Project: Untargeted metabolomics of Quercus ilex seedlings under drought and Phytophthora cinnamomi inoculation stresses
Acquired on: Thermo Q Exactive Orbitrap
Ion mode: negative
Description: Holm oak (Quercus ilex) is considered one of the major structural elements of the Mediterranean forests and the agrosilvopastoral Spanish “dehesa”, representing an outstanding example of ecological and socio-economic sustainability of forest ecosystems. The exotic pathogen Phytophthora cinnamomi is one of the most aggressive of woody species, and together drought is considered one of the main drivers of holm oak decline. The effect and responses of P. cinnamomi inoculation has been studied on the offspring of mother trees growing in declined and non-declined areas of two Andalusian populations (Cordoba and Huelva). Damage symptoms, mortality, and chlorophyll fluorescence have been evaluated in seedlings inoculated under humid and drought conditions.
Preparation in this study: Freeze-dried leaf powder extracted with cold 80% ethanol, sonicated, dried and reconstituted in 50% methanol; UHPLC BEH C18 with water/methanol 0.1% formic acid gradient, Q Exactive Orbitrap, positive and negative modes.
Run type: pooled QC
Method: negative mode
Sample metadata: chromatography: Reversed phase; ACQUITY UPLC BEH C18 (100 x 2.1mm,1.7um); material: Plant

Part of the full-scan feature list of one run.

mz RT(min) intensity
473.1809 6.89 1.3e6
241.1442 6.89 9.6e5
579.2068 6.89 8.1e5
481.1320 6.89 7.7e5
625.2486 6.89 7.4e5
379.2694 6.89 6.3e5
558.1666 6.89 5.8e5
625.1506 6.89 5.5e5
553.2857 6.90 4.2e6
130.9439 6.90 3.8e6
621.2731 6.90 1.7e6
609.1240 6.90 1.6e6
595.2380 6.90 1.0e6
281.1026 6.90 1.0e6
495.2439 6.90 9.9e5
515.1755 6.90 8.0e5
547.2385 6.90 7.5e5
541.2277 6.90 5.8e5
563.2318 6.90 5.3e5
565.2287 6.90 5.1e5
467.2127 6.90 4.4e5
522.1824 6.90 4.2e5
481.2073 6.91 3.7e6
585.2540 6.91 2.3e6
495.1865 6.91 2.0e6
405.1760 6.91 1.8e6
477.2335 6.91 1.6e6
595.2004 6.91 1.3e6
569.3534 6.91 9.9e5
475.1239 6.91 9.9e5
529.1914 6.91 9.2e5
517.1318 6.91 7.1e5
527.2120 6.91 6.8e5
531.2428 6.91 5.5e5
503.1917 6.91 5.3e5
549.1964 6.91 5.1e5
271.0608 6.93 4.5e6
585.2178 6.93 3.8e6
513.2307 6.93 2.6e6
489.1032 6.93 2.2e6
549.2543 6.93 2.1e6
571.2385 6.93 1.1e6
535.2744 6.93 8.2e5
607.1996 6.93 7.3e5
631.2017 6.93 5.0e5
413.1811 6.93 4.3e5
523.2176 6.94 1.6e6
653.2432 6.94 7.5e5
857.3228 6.94 4.6e5
561.2542 6.94 4.5e5
443.1317 6.95 1.6e6
329.1389 6.95 1.3e6
509.1442 6.95 1.2e6
489.1761 6.95 6.0e5
535.1809 6.95 5.9e5
469.1860 6.95 5.6e5
435.2238 6.95 5.4e5
483.1866 6.97 2.9e6
537.2333 6.97 1.7e6
551.2702 6.97 1.7e6
549.2157 6.97 1.7e6
489.1972 6.97 1.1e6
539.1549 6.97 7.2e5
619.2580 6.97 7.2e5
615.2066 6.97 6.8e5
603.2429 6.97 5.5e5
597.1797 6.97 4.3e5
462.2422 6.97 4.2e5
489.2675 6.98 1.8e6
535.2019 6.98 1.6e6
711.3948 6.98 1.2e6
333.1086 6.98 9.6e5
559.1785 6.98 9.6e5
439.2905 6.98 7.7e5
511.1802 6.98 6.4e5
589.2472 6.98 6.3e5
587.2317 6.98 5.8e5
707.1215 6.98 4.4e5
575.1953 7.00 3.6e6
939.6408 7.00 3.1e6
461.2023 7.00 2.2e6
1017.6567 7.00 2.0e6
519.2433 7.00 1.4e6
1001.6409 7.00 9.3e5
1035.6162 7.00 7.6e5
966.6593 7.00 6.3e5
105.5200 7.00 5.5e5
105.5222 7.00 5.3e5
1021.5996 7.00 4.9e5
547.1800 7.00 4.3e5
567.2073 7.01 3.9e6
479.1916 7.01 2.7e6
635.1946 7.01 2.7e6
567.2436 7.01 1.4e6
445.2073 7.01 1.1e6
541.1918 7.01 8.4e5
248.9493 7.01 6.6e5
589.1893 7.01 6.5e5
567.2647 7.01 6.1e5
657.2751 7.01 5.7e5
